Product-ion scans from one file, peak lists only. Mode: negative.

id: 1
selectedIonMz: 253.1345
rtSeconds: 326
peakList:
  163.1493: 1
  165.1284: 1
  165.1556: 1
  166.1320: 1
  167.1348: 1
  202.0788: 4
  203.0825: 1
  207.1391: 10
  208.1426: 5
  209.1452: 32
  253.1348: 100

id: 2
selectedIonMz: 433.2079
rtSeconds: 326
peakList:
  202.0788: 16
  207.1390: 19
  251.1289: 100

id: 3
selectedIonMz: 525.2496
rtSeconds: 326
peakList:
  175.0766: 2
  189.0430: 2
  190.0482: 1
  202.0788: 8
  207.1391: 28
  234.0765: 2
  235.0829: 2
  251.1290: 88
  252.1323: 2
  353.1224: 2
  411.1725: 1
  412.1768: 4
  456.1616: 3
  525.2452: 100

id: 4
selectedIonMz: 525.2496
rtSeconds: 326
peakList:
  175.0764: 2
  189.0426: 2
  190.0490: 1
  202.0788: 6
  207.1389: 32
  234.0767: 2
  235.0819: 2
  251.1287: 96
  252.1317: 3
  353.1215: 2
  411.1739: 1
  412.1769: 5
  456.1608: 4
  525.2446: 100

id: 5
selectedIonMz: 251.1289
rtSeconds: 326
peakList:
  207.1389: 44
  251.1288: 100

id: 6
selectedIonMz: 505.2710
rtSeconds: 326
peakList:
  181.0717: 1
  202.0788: 1
  207.1391: 2
  251.1291: 100
  252.1322: 15
  253.1344: 1
  422.1971: 1
  503.2651: 5

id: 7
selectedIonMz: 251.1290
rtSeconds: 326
peakList:
  251.1291: 100

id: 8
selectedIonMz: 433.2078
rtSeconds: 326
peakList:
  433.2078: 100

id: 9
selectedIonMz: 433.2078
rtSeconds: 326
peakList:
  202.0788: 11
  207.1391: 19
  251.1290: 100

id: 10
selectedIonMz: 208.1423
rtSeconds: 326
peakList:
  207.1391: 100
  208.1423: 15

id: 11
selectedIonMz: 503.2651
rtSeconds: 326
peakList:
  503.2651: 100

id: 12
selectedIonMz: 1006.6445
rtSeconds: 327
peakList:
  1006.6442: 100

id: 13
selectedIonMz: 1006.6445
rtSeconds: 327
peakList:
  202.0788: 3
  207.1390: 35
  251.1289: 100
  252.1323: 3
  270.2185: 3
  366.2509: 6
  384.2614: 25
  414.2717: 7
  680.4708: 13
  710.4824: 84
  711.4836: 7
  754.5084: 86
  755.5114: 7
  1006.6448: 33

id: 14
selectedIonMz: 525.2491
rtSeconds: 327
peakList:
  525.2484: 100

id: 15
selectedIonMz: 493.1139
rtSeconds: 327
peakList:
  493.1138: 100

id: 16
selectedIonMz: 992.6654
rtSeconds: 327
peakList:
  992.6656: 100

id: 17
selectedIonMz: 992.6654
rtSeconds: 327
peakList:
  202.0788: 2
  207.1391: 27
  235.1815: 1
  251.1289: 100
  252.1322: 3
  270.2184: 1
  297.2184: 2
  380.2665: 3
  398.2770: 11
  696.5032: 39
  697.5068: 3
  740.5293: 43
  741.5322: 4
  992.6658: 24

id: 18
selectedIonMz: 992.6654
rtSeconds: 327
peakList:
  207.1390: 27
  251.1289: 100
  398.2771: 9
  696.5028: 38
  740.5288: 42
  992.6664: 27

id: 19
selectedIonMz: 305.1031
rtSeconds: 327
peakList:
  305.1031: 100

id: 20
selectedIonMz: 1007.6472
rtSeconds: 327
peakList:
  1006.6456: 100
  1007.6487: 59

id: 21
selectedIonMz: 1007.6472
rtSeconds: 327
peakList:
  207.1391: 32
  251.1290: 100
  252.1322: 12
  366.2509: 5
  384.2615: 20
  414.2720: 4
  682.4871: 6
  710.4827: 15
  711.4855: 27
  712.4977: 46
  754.5086: 14
  755.5120: 30
  756.5237: 45
  1007.6486: 16

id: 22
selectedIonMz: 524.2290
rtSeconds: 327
peakList:
  524.2289: 100

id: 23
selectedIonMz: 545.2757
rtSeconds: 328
peakList:
  545.2756: 100

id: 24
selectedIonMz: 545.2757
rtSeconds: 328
peakList:
  202.0788: 100
  293.1396: 89

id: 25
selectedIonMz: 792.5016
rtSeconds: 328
peakList:
  792.5017: 100

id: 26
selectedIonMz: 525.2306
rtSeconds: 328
peakList:
  524.2291: 100
  525.2316: 27

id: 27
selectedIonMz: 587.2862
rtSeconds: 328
peakList:
  587.2866: 100

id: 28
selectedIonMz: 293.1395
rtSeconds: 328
peakList:
  293.1395: 100

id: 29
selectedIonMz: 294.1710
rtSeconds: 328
peakList:
  293.1737: 1
  294.1710: 100

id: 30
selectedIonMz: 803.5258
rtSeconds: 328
peakList:
  202.0788: 5
  235.1812: 2
  270.2183: 2
  297.2187: 2
  380.2670: 4
  398.2773: 14
  696.5035: 62
  697.5046: 5
  713.5013: 2
  740.5296: 28
  741.5317: 2
  757.5260: 3
  803.5257: 100
